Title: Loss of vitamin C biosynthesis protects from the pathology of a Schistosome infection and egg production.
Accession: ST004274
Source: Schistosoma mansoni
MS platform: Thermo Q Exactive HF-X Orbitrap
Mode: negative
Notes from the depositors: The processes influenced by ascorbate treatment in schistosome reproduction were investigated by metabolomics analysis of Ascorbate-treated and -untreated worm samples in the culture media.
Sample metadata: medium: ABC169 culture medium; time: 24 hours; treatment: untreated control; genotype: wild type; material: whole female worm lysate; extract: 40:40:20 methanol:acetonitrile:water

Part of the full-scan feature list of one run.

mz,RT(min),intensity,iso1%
326.111,4.14,5.1e5,12
266.090,4.14,1.7e5,-
141.048,4.14,1.1e5,-
302.066,4.16,1.3e5,-
83.025,4.20,3.9e5,-
168.989,4.24,3.2e6,-
101.061,4.24,2.9e6,-
166.054,4.24,1.2e6,-
231.135,4.24,1.1e6,9
114.936,4.24,7.6e5,-
176.039,4.24,4.8e5,-
227.140,4.24,4.1e5,-
152.035,4.24,3.2e5,-
186.114,4.24,2.7e5,-
125.899,4.24,2.5e5,-
147.946,4.24,2.3e5,-
177.023,4.24,2.2e5,-
126.019,4.24,1.1e5,-
135.050,4.24,1.0e5,-
87.009,4.26,2.4e6,-
188.056,4.26,1.3e5,-
513.154,4.28,2.3e5,25
82.954,4.30,3.2e6,-
112.052,4.30,2.7e6,4
85.030,4.30,2.4e6,-
129.056,4.30,1.4e6,-
137.036,4.30,1.1e6,-
164.072,4.30,1.0e6,-
84.951,4.30,8.3e5,-
145.051,4.30,3.6e5,-
259.076,4.30,3.6e5,-
161.045,4.30,2.5e5,-
328.188,4.30,1.8e5,-
298.943,4.30,1.8e5,-
166.018,4.30,1.7e5,-
251.104,4.30,1.1e5,-
110.976,4.31,1.1e6,-
93.046,4.31,2.7e5,-
187.007,4.31,1.5e5,-
159.066,4.31,1.3e5,-
217.062,4.39,1.3e5,-
262.955,4.39,1.3e5,-
246.981,4.39,1.1e5,-
449.204,4.39,1.1e5,-
101.061,4.41,2.9e6,-
85.029,4.41,1.2e6,-
201.124,4.41,4.9e5,-
110.958,4.41,2.1e5,-
122.022,4.41,1.6e5,-
234.981,4.41,1.2e5,-
151.040,4.41,1.1e5,-
135.971,4.43,2.8e6,-
227.104,4.43,2.4e6,11
135.045,4.43,1.9e6,-
165.019,4.43,1.8e6,-
129.019,4.43,8.8e5,-
132.868,4.43,3.4e5,-
161.045,4.43,3.3e5,-
125.899,4.43,2.8e5,-
110.025,4.43,2.7e5,-
298.943,4.43,2.4e5,-
157.051,4.43,1.7e5,-
94.030,4.43,1.4e5,-
140.035,4.43,1.3e5,-
181.009,4.43,1.3e5,-
138.056,4.43,1.1e5,-
152.035,4.45,1.4e5,-
293.176,4.45,1.1e5,-
73.029,4.47,2.4e6,-
151.061,4.47,4.1e5,-
105.019,4.47,1.8e5,-
112.040,4.47,1.7e5,-
183.114,4.47,1.6e5,-
283.192,4.47,1.1e5,-
135.045,4.49,1.9e6,-
325.184,4.49,5.8e5,-
311.169,4.49,5.6e5,-
599.320,4.49,4.4e5,-
339.200,4.49,3.7e5,-
353.049,4.49,3.5e5,-
207.089,4.49,2.1e5,-
297.153,4.49,2.0e5,-
309.171,4.49,1.7e5,-
154.947,4.49,1.5e5,-
265.148,4.49,1.3e5,-
241.120,4.49,1.3e5,-
271.228,4.49,1.2e5,-
101.061,4.50,2.8e6,-
243.062,4.50,2.8e6,9
303.083,4.50,2.2e5,-
255.157,4.50,1.6e5,-
255.307,4.50,1.3e5,-
179.056,4.52,5.4e5,-
306.058,4.52,2.1e5,-
314.115,4.52,1.6e5,-
261.088,4.52,1.5e5,-
279.039,4.54,6.7e5,11
200.002,4.54,2.0e5,-
137.967,4.54,1.4e5,-
431.178,4.54,1.3e5,-
356.129,4.54,1.3e5,-
149.945,4.54,1.1e5,-
156.991,4.56,3.0e6,-
135.031,4.56,1.5e6,-
122.025,4.56,1.1e6,8
96.970,4.56,2.6e5,-
171.066,4.56,1.7e5,-
331.078,4.56,1.7e5,-
225.397,4.56,1.4e5,-
144.992,4.56,1.4e5,-
159.030,4.56,1.2e5,-
111.020,4.58,5.7e5,-
408.141,4.58,1.6e5,-
195.087,4.58,1.1e5,-
169.012,4.60,1.0e6,-
251.104,4.60,1.9e5,-
218.988,4.60,1.2e5,-
196.065,4.60,1.2e5,-
119.059,4.60,1.1e5,-
146.908,4.60,1.1e5,-
168.989,4.62,2.4e6,-
213.124,4.62,4.0e5,-
212.981,4.62,3.5e5,-
314.172,4.62,1.5e5,-
170.082,4.62,1.1e5,-
94.995,4.62,1.0e5,-
197.007,4.64,8.9e5,-
111.009,4.64,2.2e5,-
206.968,4.64,1.6e5,-
234.963,4.64,1.5e5,-
225.169,4.64,1.2e5,-
115.015,4.64,1.1e5,-
100.004,4.64,1.1e5,-
127.051,4.64,1.0e5,-
135.031,4.66,1.6e6,8
245.078,4.66,2.1e5,-
127.001,4.66,1.7e5,-
166.023,4.66,1.5e5,-
298.097,4.66,1.5e5,-
115.040,4.68,2.0e6,-
86.025,4.68,2.7e5,-
184.986,4.68,2.2e5,-
204.088,4.68,2.2e5,-
155.083,4.68,1.5e5,-
239.140,4.68,1.4e5,-
308.187,4.68,1.2e5,-
88.012,4.69,2.4e6,-
173.093,4.69,1.0e6,9
221.093,4.69,3.3e5,-
327.181,4.69,1.3e5,-
244.998,4.69,1.1e5,-
94.972,4.69,1.0e5,-
255.237,4.71,4.8e5,-
92.975,4.71,2.9e5,-
219.081,4.71,2.7e5,-
162.982,4.71,2.6e5,-
190.994,4.71,2.0e5,-
141.013,4.71,1.2e5,-
284.125,4.71,1.1e5,-
328.151,4.73,3.3e5,-
225.088,4.75,6.1e5,15
119.037,4.75,2.4e5,-
186.041,4.75,1.7e5,-
255.225,4.75,1.5e5,-
113.036,4.75,1.1e5,-
267.146,4.77,4.4e5,-
284.162,4.77,2.5e5,-
74.025,4.77,2.4e5,-
140.986,4.77,1.8e5,-
255.158,4.79,2.5e5,-
104.035,4.79,1.2e5,-
275.047,4.79,1.1e5,-
169.098,4.81,8.2e5,-
116.043,4.81,1.2e5,-
258.146,4.83,1.5e6,14
255.225,4.83,1.5e5,-
136.863,4.83,1.3e5,-
186.077,4.83,1.2e5,-
282.208,4.83,1.1e5,-
205.065,4.83,1.1e5,-
236.992,4.83,1.1e5,-
157.994,4.85,1.8e5,-
223.020,4.85,1.8e5,-
119.037,4.85,1.6e5,-
143.119,4.85,1.4e5,-
105.019,4.85,1.2e5,-
196.073,4.85,1.2e5,-
274.070,4.85,1.1e5,-
71.014,4.87,1.2e6,-
195.033,4.87,7.8e5,-
115.004,4.87,3.7e5,-
99.006,4.87,2.0e5,-
140.986,4.87,1.7e5,-
126.905,4.87,1.3e5,-
133.051,4.88,1.1e6,5
142.020,4.88,5.8e5,-
224.068,4.88,3.7e5,-
260.060,4.88,3.7e5,-
174.992,4.88,1.9e5,-
238.109,4.88,1.6e5,-
